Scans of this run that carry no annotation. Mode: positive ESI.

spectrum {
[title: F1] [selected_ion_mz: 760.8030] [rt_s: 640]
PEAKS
226.954 (999)
158.968 (409)
362.934 (380)
422.906 (264)
200.956 (236)
270.983 (236)
352.899 (210)
422.878 (204)
265.960 (193)
294.940 (185)
394.241 (182)
406.939 (179)
608.898 (170)
404.918 (165)
605.299 (159)
354.907 (153)
420.888 (153)
422.848 (153)
}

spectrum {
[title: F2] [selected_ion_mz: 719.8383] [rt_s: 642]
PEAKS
226.948 (999)
362.925 (306)
494.560 (268)
243.935 (240)
379.927 (240)
294.945 (229)
158.967 (210)
336.930 (201)
717.576 (199)
310.927 (171)
427.858 (166)
531.469 (157)
717.918 (157)
366.910 (152)
204.044 (149)
381.286 (149)
585.377 (146)
159.974 (144)
}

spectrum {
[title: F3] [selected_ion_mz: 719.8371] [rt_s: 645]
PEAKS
226.954 (999)
362.935 (295)
447.902 (250)
243.943 (200)
227.953 (186)
200.952 (177)
650.402 (174)
448.915 (171)
686.943 (171)
311.925 (165)
336.932 (153)
391.153 (150)
378.915 (147)
474.931 (147)
498.925 (144)
537.919 (144)
655.569 (144)
687.527 (144)
}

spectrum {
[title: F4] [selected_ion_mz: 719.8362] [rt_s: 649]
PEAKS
226.954 (999)
158.965 (472)
242.920 (312)
336.929 (263)
362.934 (263)
379.913 (257)
298.919 (224)
179.134 (212)
352.900 (206)
378.925 (200)
448.939 (200)
439.265 (197)
259.924 (182)
255.124 (173)
421.909 (166)
446.909 (166)
243.947 (164)
489.414 (164)
}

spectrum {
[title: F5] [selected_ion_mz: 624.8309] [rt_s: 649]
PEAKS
226.953 (999)
216.923 (585)
336.921 (236)
340.371 (233)
227.956 (214)
420.879 (214)
472.917 (208)
294.955 (197)
228.961 (180)
158.969 (172)
129.984 (161)
362.926 (158)
416.908 (158)
214.128 (155)
279.159 (150)
201.961 (147)
434.921 (144)
353.912 (136)
}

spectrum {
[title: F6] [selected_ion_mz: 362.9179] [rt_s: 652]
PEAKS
158.965 (999)
226.954 (449)
90.974 (215)
361.270 (160)
179.146 (144)
235.100 (126)
214.056 (105)
305.135 (105)
308.223 (94)
204.091 (90)
227.954 (89)
159.970 (87)
203.117 (82)
160.966 (75)
188.114 (75)
268.295 (71)
293.147 (69)
303.153 (66)
}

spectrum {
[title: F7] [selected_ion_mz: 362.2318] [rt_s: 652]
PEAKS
158.967 (999)
233.066 (219)
156.951 (215)
242.044 (209)
232.055 (197)
307.225 (190)
90.976 (187)
161.021 (187)
230.059 (169)
214.056 (159)
240.051 (144)
56.893 (140)
148.113 (140)
191.073 (137)
183.004 (128)
226.953 (128)
159.968 (109)
360.333 (103)
}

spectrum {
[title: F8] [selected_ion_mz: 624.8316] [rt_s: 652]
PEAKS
226.952 (999)
570.868 (255)
216.924 (250)
366.900 (193)
311.323 (169)
307.120 (166)
200.953 (164)
355.011 (161)
367.909 (161)
209.111 (158)
340.916 (156)
311.295 (150)
228.958 (145)
229.968 (145)
336.937 (145)
129.990 (142)
293.150 (142)
158.963 (140)
}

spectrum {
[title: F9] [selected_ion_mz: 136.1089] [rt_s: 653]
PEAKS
121.089 (999)
120.081 (715)
106.065 (229)
134.097 (139)
122.094 (118)
91.054 (102)
92.047 (34)
108.083 (33)
104.049 (30)
105.053 (30)
93.070 (26)
124.081 (25)
107.066 (23)
85.912 (21)
102.942 (21)
109.081 (21)
123.096 (21)
}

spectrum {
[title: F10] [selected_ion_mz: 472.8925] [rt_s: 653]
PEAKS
200.953 (999)
226.951 (534)
135.003 (284)
265.966 (200)
276.936 (167)
432.418 (167)
197.078 (164)
133.981 (161)
195.102 (161)
471.266 (150)
201.953 (142)
227.101 (139)
336.922 (136)
431.236 (136)
337.200 (134)
471.325 (131)
253.106 (128)
158.962 (125)
}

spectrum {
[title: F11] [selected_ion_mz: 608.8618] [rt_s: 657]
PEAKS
200.954 (999)
226.952 (390)
158.966 (218)
336.926 (203)
265.958 (157)
268.949 (155)
276.287 (140)
301.150 (140)
294.952 (138)
235.136 (135)
249.151 (131)
129.988 (126)
228.016 (123)
533.466 (121)
606.421 (119)
395.879 (116)
489.224 (114)
193.087 (109)
}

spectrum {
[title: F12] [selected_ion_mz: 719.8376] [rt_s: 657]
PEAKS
226.952 (999)
174.952 (405)
243.942 (394)
200.954 (253)
362.930 (203)
461.060 (166)
506.901 (166)
283.968 (163)
265.957 (158)
445.229 (158)
158.967 (155)
392.165 (155)
378.917 (146)
448.940 (146)
387.246 (144)
294.939 (141)
420.879 (141)
446.889 (138)
}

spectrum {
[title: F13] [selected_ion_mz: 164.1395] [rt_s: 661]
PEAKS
135.102 (999)
134.097 (479)
136.108 (251)
164.143 (209)
149.117 (207)
120.079 (191)
148.111 (182)
107.073 (143)
103.054 (119)
106.062 (108)
121.084 (104)
92.045 (63)
118.067 (55)
146.094 (50)
150.122 (49)
119.072 (47)
104.045 (45)
136.872 (31)
}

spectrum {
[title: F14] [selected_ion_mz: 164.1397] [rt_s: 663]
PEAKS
135.104 (999)
134.095 (700)
120.080 (308)
149.120 (305)
164.140 (261)
148.114 (251)
136.107 (181)
147.098 (145)
121.087 (130)
148.093 (89)
91.055 (88)
124.080 (78)
117.073 (75)
108.083 (71)
106.065 (69)
150.120 (68)
162.123 (68)
94.064 (64)
}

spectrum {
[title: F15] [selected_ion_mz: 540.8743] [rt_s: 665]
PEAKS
200.953 (999)
389.232 (161)
371.208 (153)
481.872 (148)
226.953 (144)
174.936 (135)
298.918 (131)
509.275 (129)
164.073 (126)
316.231 (126)
109.103 (122)
469.355 (122)
132.985 (118)
282.175 (118)
230.938 (116)
336.916 (116)
138.131 (113)
356.262 (111)
}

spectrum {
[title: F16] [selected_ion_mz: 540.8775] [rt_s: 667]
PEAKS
200.953 (999)
226.952 (182)
158.966 (168)
135.001 (120)
330.885 (120)
298.913 (118)
145.963 (115)
107.968 (111)
299.161 (109)
310.940 (109)
268.960 (105)
304.951 (103)
525.434 (103)
265.958 (101)
210.971 (99)
228.967 (99)
506.816 (99)
237.946 (97)
}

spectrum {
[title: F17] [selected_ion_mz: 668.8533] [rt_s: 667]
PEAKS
226.954 (999)
362.924 (341)
158.967 (244)
498.926 (241)
430.907 (205)
200.955 (198)
498.890 (178)
216.927 (159)
604.414 (155)
159.972 (150)
294.935 (150)
583.895 (150)
396.977 (137)
329.912 (134)
227.953 (130)
283.268 (130)
300.981 (130)
304.986 (127)
}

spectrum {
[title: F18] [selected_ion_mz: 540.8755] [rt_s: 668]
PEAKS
200.953 (999)
226.954 (226)
158.966 (194)
265.967 (149)
243.939 (135)
135.004 (119)
133.997 (110)
201.955 (104)
230.932 (99)
375.957 (95)
311.927 (93)
200.984 (86)
321.879 (86)
492.293 (84)
221.978 (81)
338.971 (79)
237.115 (74)
539.260 (74)
}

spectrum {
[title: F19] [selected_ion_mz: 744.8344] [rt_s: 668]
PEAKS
226.954 (999)
336.928 (859)
200.951 (624)
404.922 (579)
362.924 (392)
472.901 (365)
265.965 (355)
294.940 (338)
270.978 (320)
574.880 (276)
258.195 (235)
135.004 (228)
228.961 (218)
634.905 (218)
179.102 (211)
269.992 (201)
364.930 (201)
272.983 (188)
}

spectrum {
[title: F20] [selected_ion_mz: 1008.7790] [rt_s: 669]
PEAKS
226.952 (999)
430.917 (351)
836.839 (269)
420.882 (202)
362.930 (183)
503.176 (183)
135.008 (180)
498.357 (180)
668.917 (180)
566.897 (168)
352.903 (165)
555.960 (165)
311.924 (162)
816.339 (156)
469.936 (150)
447.913 (147)
1005.741 (147)
280.018 (144)
}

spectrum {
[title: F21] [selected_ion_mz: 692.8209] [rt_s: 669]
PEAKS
216.924 (999)
226.953 (567)
690.647 (241)
200.955 (212)
158.970 (188)
352.902 (188)
641.874 (185)
280.881 (176)
402.883 (170)
425.157 (162)
398.366 (159)
362.933 (153)
689.450 (153)
299.922 (150)
491.375 (150)
310.979 (147)
336.930 (144)
284.913 (141)
}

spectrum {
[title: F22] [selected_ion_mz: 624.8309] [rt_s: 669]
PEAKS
226.954 (999)
216.924 (370)
200.961 (191)
158.966 (178)
294.946 (146)
285.934 (127)
329.916 (116)
195.022 (112)
243.947 (106)
340.352 (106)
135.005 (104)
336.921 (104)
388.894 (102)
284.915 (99)
270.974 (97)
591.363 (93)
238.994 (91)
421.300 (89)
}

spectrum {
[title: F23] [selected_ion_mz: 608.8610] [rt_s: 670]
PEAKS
200.953 (999)
226.952 (407)
268.941 (219)
336.928 (199)
265.963 (171)
158.962 (146)
129.994 (138)
353.939 (120)
362.927 (120)
474.157 (120)
108.055 (118)
202.955 (118)
201.970 (116)
605.440 (114)
123.039 (112)
608.866 (112)
539.302 (108)
132.990 (102)
}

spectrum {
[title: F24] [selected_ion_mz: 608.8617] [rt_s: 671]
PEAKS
200.953 (999)
226.953 (366)
606.424 (234)
135.007 (198)
129.991 (140)
362.941 (134)
337.938 (132)
294.934 (123)
605.488 (118)
252.979 (116)
249.158 (114)
605.412 (114)
450.249 (109)
106.952 (107)
146.914 (107)
158.962 (103)
270.974 (103)
261.148 (100)
}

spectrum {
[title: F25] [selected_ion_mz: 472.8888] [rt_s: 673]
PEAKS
200.951 (999)
294.944 (327)
336.923 (272)
134.999 (165)
417.371 (165)
202.988 (162)
270.968 (146)
470.194 (146)
158.966 (141)
123.040 (139)
226.952 (133)
271.968 (131)
444.927 (125)
192.110 (115)
255.125 (115)
266.962 (115)
268.971 (115)
257.930 (112)
}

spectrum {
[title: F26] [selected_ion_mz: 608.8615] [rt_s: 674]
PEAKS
200.951 (999)
158.962 (305)
226.950 (255)
265.963 (218)
336.926 (200)
135.002 (152)
123.042 (148)
367.160 (137)
570.391 (133)
241.097 (118)
488.840 (118)
337.118 (115)
356.865 (113)
560.943 (113)
283.261 (111)
571.389 (109)
181.095 (104)
267.968 (102)
}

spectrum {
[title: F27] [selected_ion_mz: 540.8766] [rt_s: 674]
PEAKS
200.951 (999)
135.001 (252)
226.945 (174)
334.951 (138)
266.966 (136)
352.222 (136)
308.170 (127)
129.981 (123)
355.967 (123)
479.277 (116)
181.089 (114)
150.129 (112)
242.939 (110)
265.952 (108)
538.449 (105)
243.939 (99)
178.919 (97)
368.343 (88)
}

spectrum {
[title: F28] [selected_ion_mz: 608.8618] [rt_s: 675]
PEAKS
200.953 (999)
226.951 (483)
265.960 (246)
129.987 (232)
336.929 (193)
378.123 (163)
249.156 (147)
239.969 (140)
437.346 (140)
277.909 (138)
255.122 (136)
301.207 (129)
244.921 (124)
158.967 (122)
298.908 (122)
266.958 (120)
201.951 (115)
270.978 (115)
}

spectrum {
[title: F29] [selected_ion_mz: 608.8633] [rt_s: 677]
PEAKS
200.953 (999)
158.964 (384)
226.951 (376)
294.943 (230)
270.976 (228)
496.327 (209)
252.922 (178)
581.899 (178)
295.933 (159)
135.004 (143)
255.127 (135)
481.171 (132)
460.846 (130)
389.183 (127)
129.986 (125)
202.997 (119)
336.934 (117)
404.922 (117)
}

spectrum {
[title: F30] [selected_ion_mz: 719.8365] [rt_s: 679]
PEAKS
226.952 (999)
242.930 (354)
294.937 (311)
200.955 (291)
362.921 (284)
378.917 (275)
311.936 (268)
352.892 (225)
310.914 (222)
197.075 (208)
336.930 (205)
473.909 (199)
308.852 (185)
447.811 (185)
573.872 (185)
227.955 (179)
480.962 (179)
519.125 (179)
}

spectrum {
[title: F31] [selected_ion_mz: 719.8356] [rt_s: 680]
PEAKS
226.953 (999)
243.941 (319)
242.923 (282)
336.936 (254)
362.936 (252)
158.964 (227)
268.937 (140)
600.883 (140)
311.943 (137)
378.916 (135)
227.961 (131)
197.981 (128)
265.965 (124)
275.954 (121)
135.006 (119)
366.891 (119)
310.001 (115)
445.991 (115)
}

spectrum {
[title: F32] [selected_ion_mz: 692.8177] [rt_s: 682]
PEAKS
226.954 (999)
216.924 (557)
200.949 (517)
158.966 (417)
270.977 (243)
265.960 (230)
430.916 (227)
352.902 (218)
298.916 (212)
189.048 (202)
354.886 (196)
294.880 (190)
227.962 (184)
238.158 (180)
355.896 (168)
357.136 (162)
573.848 (162)
690.656 (162)
}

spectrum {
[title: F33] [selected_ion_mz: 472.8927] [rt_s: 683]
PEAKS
200.951 (999)
226.950 (289)
471.329 (279)
426.809 (157)
232.921 (155)
271.985 (155)
135.003 (147)
294.939 (145)
296.123 (142)
132.984 (140)
405.188 (140)
402.241 (137)
263.125 (132)
197.975 (129)
253.139 (127)
158.966 (122)
133.980 (119)
265.962 (107)
}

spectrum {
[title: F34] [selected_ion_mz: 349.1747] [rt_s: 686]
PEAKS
172.124 (999)
116.989 (949)
216.093 (932)
150.133 (849)
242.059 (816)
293.218 (683)
107.968 (649)
293.136 (583)
}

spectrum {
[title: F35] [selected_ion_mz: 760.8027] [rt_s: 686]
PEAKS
226.951 (999)
362.935 (362)
216.925 (299)
498.904 (299)
352.904 (285)
200.956 (282)
354.890 (269)
430.918 (266)
472.917 (266)
420.895 (216)
423.145 (196)
484.955 (196)
694.360 (189)
474.962 (179)
757.576 (179)
425.145 (176)
447.917 (169)
285.920 (166)
}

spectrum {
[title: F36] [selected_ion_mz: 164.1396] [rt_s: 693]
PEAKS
135.104 (999)
134.096 (672)
164.142 (329)
149.120 (301)
120.080 (260)
106.067 (130)
148.110 (127)
147.101 (122)
121.088 (112)
104.060 (83)
132.079 (80)
105.960 (79)
119.077 (76)
150.127 (76)
147.080 (74)
117.055 (72)
94.067 (70)
162.131 (70)
}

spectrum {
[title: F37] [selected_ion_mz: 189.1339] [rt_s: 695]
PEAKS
134.097 (999)
149.120 (490)
160.111 (232)
174.131 (187)
91.054 (176)
121.086 (174)
132.064 (168)
106.090 (148)
146.999 (148)
175.140 (148)
124.079 (145)
145.087 (140)
173.106 (134)
174.115 (134)
135.098 (126)
148.112 (123)
150.116 (120)
159.098 (118)
}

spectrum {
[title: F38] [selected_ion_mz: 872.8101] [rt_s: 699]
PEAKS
226.950 (999)
362.923 (355)
566.880 (355)
770.864 (251)
294.932 (238)
601.843 (231)
401.949 (217)
298.952 (203)
608.875 (200)
770.906 (193)
430.915 (190)
158.968 (186)
284.922 (183)
533.158 (183)
431.927 (179)
265.966 (169)
498.993 (169)
761.816 (169)
}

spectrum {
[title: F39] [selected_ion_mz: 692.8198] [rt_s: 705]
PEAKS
226.975 (999)
200.973 (415)
216.956 (412)
158.980 (301)
336.966 (270)
294.974 (238)
311.295 (206)
524.922 (206)
218.950 (200)
264.948 (187)
474.980 (187)
434.924 (184)
447.937 (178)
602.896 (171)
354.934 (168)
136.074 (162)
268.987 (155)
271.005 (155)
}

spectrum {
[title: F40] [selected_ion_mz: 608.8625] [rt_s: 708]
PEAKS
200.951 (999)
226.951 (492)
336.924 (201)
447.916 (191)
294.947 (183)
268.935 (178)
329.247 (163)
263.124 (161)
232.923 (153)
382.293 (151)
592.368 (151)
265.959 (146)
307.947 (141)
437.198 (141)
505.355 (141)
310.912 (135)
158.963 (133)
129.992 (130)
}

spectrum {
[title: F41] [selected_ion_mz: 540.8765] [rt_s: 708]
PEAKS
200.950 (999)
201.955 (219)
405.062 (200)
135.002 (191)
162.950 (191)
226.953 (185)
522.599 (170)
538.390 (166)
174.959 (163)
339.143 (163)
295.137 (160)
158.962 (157)
234.905 (157)
129.985 (151)
519.959 (136)
234.055 (133)
267.985 (133)
336.177 (133)
}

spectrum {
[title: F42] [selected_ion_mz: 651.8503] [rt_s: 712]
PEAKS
226.952 (999)
649.437 (348)
243.942 (275)
106.964 (256)
200.951 (250)
244.977 (243)
175.028 (240)
268.957 (240)
151.111 (221)
158.966 (209)
270.976 (199)
265.971 (196)
150.122 (193)
362.927 (193)
379.912 (193)
378.903 (183)
107.967 (180)
462.876 (174)
}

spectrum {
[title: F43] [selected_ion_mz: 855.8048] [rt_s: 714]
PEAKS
226.953 (999)
514.893 (334)
430.910 (265)
362.914 (246)
652.426 (204)
694.026 (201)
294.950 (188)
442.200 (182)
498.900 (174)
244.980 (171)
731.534 (171)
336.921 (166)
605.889 (163)
378.904 (160)
243.938 (157)
446.905 (157)
515.878 (149)
518.556 (144)
}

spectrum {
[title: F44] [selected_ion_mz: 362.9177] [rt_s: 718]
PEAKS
179.148 (999)
158.966 (833)
123.083 (514)
226.955 (468)
135.089 (451)
162.142 (400)
90.974 (365)
124.083 (348)
209.085 (342)
307.234 (342)
137.100 (337)
180.148 (303)
159.975 (297)
230.062 (274)
331.259 (274)
181.151 (263)
109.067 (257)
240.054 (251)
}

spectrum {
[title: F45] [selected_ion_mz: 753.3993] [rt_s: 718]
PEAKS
685.441 (999)
686.440 (434)
709.382 (203)
711.385 (202)
687.443 (151)
226.952 (149)
710.384 (112)
226.987 (91)
685.625 (90)
399.050 (85)
553.266 (84)
422.871 (83)
217.943 (80)
158.962 (78)
336.929 (77)
200.956 (74)
344.863 (74)
643.878 (74)
}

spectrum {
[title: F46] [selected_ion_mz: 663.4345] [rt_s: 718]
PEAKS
551.331 (999)
495.269 (773)
607.393 (712)
496.274 (537)
552.332 (414)
608.392 (402)
294.946 (254)
226.953 (214)
354.892 (206)
608.885 (196)
420.886 (186)
494.721 (178)
553.343 (175)
552.124 (160)
228.961 (158)
366.910 (158)
502.855 (158)
165.057 (150)
}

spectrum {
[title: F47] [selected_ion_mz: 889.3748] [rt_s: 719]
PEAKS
226.952 (999)
158.965 (337)
362.928 (192)
430.914 (165)
685.435 (165)
686.453 (144)
531.500 (136)
566.895 (136)
699.839 (132)
226.187 (123)
827.715 (119)
651.859 (117)
433.196 (113)
731.553 (113)
609.896 (111)
216.921 (109)
576.918 (109)
406.963 (105)
}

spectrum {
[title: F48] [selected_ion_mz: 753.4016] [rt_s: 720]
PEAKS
685.430 (999)
686.438 (564)
226.949 (280)
711.375 (237)
709.384 (214)
710.376 (209)
219.104 (180)
342.879 (145)
687.462 (142)
498.923 (130)
712.380 (130)
265.951 (114)
307.139 (114)
570.856 (112)
446.879 (110)
688.409 (109)
129.984 (107)
227.951 (100)
}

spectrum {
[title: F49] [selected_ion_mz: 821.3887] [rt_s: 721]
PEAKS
685.433 (999)
226.951 (520)
686.445 (493)
687.433 (320)
336.922 (310)
404.909 (251)
158.965 (231)
454.959 (227)
686.514 (214)
228.954 (200)
430.934 (190)
462.863 (190)
498.919 (183)
191.075 (179)
305.182 (179)
506.392 (176)
688.594 (176)
703.859 (176)
}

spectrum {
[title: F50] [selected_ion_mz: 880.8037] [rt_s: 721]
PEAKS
217.105 (999)
226.950 (287)
540.879 (216)
430.906 (196)
413.220 (155)
362.932 (152)
744.845 (148)
117.092 (141)
221.099 (137)
469.942 (137)
685.438 (137)
336.923 (132)
472.899 (130)
746.877 (125)
741.858 (123)
443.063 (121)
215.086 (118)
218.921 (118)
}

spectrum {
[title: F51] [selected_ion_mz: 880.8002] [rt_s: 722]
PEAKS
226.956 (999)
217.106 (898)
540.893 (262)
608.884 (255)
676.883 (240)
610.898 (230)
430.933 (216)
469.922 (211)
744.836 (192)
410.863 (163)
613.011 (146)
211.107 (137)
243.942 (127)
692.839 (125)
158.964 (122)
446.876 (120)
242.927 (118)
566.883 (118)
}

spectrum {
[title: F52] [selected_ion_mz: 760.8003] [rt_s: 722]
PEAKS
226.950 (999)
352.903 (369)
362.926 (343)
284.911 (307)
420.882 (307)
294.934 (265)
472.917 (252)
546.845 (246)
423.943 (220)
498.916 (207)
265.968 (200)
492.973 (197)
542.923 (194)
606.892 (194)
230.932 (188)
608.908 (188)
160.966 (184)
268.969 (184)
}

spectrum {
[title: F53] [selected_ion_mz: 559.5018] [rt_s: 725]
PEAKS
158.964 (999)
226.953 (683)
216.921 (666)
200.952 (456)
313.138 (368)
420.847 (344)
218.919 (327)
208.946 (298)
209.941 (298)
265.972 (298)
139.069 (286)
184.885 (275)
372.927 (275)
227.960 (269)
301.206 (263)
488.891 (257)
469.212 (251)
175.040 (245)
}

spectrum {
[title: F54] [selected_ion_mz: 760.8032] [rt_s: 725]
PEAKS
226.953 (999)
352.902 (281)
420.888 (161)
488.888 (152)
362.929 (146)
430.912 (138)
216.923 (125)
485.267 (120)
404.925 (116)
158.969 (112)
431.918 (109)
612.869 (107)
447.883 (103)
162.023 (101)
135.003 (99)
546.848 (97)
413.271 (95)
561.389 (95)
}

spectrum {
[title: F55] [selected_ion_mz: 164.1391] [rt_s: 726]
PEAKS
134.097 (999)
135.103 (885)
164.143 (340)
148.112 (279)
149.121 (277)
120.080 (250)
121.083 (185)
107.072 (117)
136.108 (114)
162.129 (114)
146.097 (107)
94.064 (105)
106.066 (105)
117.056 (104)
119.073 (104)
150.124 (104)
104.052 (96)
131.073 (96)
}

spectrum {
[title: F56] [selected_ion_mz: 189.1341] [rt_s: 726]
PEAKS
134.097 (999)
149.120 (389)
150.123 (186)
160.120 (153)
161.084 (127)
174.119 (120)
130.070 (118)
148.113 (115)
105.071 (97)
135.102 (87)
100.955 (75)
187.132 (64)
172.921 (61)
135.010 (57)
175.126 (47)
173.104 (45)
}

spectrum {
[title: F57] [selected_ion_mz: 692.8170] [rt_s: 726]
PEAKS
226.953 (999)
200.950 (413)
352.901 (349)
362.925 (269)
294.946 (222)
472.909 (208)
216.922 (173)
219.924 (156)
230.931 (151)
354.912 (151)
244.981 (142)
336.941 (137)
276.932 (130)
242.926 (127)
218.925 (125)
690.614 (122)
227.953 (117)
338.918 (117)
}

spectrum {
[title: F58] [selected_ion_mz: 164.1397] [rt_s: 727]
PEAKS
135.105 (999)
134.096 (555)
148.113 (209)
149.124 (184)
136.106 (161)
120.082 (137)
164.143 (132)
106.066 (120)
121.086 (91)
147.100 (70)
105.059 (62)
119.073 (59)
131.075 (59)
105.041 (54)
114.859 (53)
108.073 (50)
54.990 (49)
117.066 (48)
}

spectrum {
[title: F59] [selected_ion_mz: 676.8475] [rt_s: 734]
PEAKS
336.927 (999)
404.910 (560)
200.954 (453)
472.903 (418)
265.968 (319)
226.950 (305)
362.919 (228)
158.964 (214)
498.884 (190)
540.892 (190)
472.940 (179)
338.939 (158)
536.885 (158)
394.256 (155)
135.005 (150)
496.824 (147)
651.904 (147)
218.924 (145)
}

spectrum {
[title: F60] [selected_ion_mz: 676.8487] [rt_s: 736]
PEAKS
336.927 (999)
404.915 (669)
265.961 (444)
472.903 (399)
430.922 (322)
226.952 (313)
200.949 (279)
582.876 (191)
270.984 (182)
362.932 (174)
540.904 (168)
266.966 (159)
474.937 (157)
158.963 (151)
294.945 (151)
473.931 (151)
642.413 (151)
123.041 (148)
}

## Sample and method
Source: Acropora yongei
Instrument: maXis
Preparation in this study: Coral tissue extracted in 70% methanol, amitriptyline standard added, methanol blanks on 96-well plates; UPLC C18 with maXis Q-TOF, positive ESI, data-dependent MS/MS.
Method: C18 UPLC, positive ESI, maXis Q-TOF
Material: coral tissue extract
Extract: 70% methanol
Project: Coral response to environmental and endogenous stimuli
Accession: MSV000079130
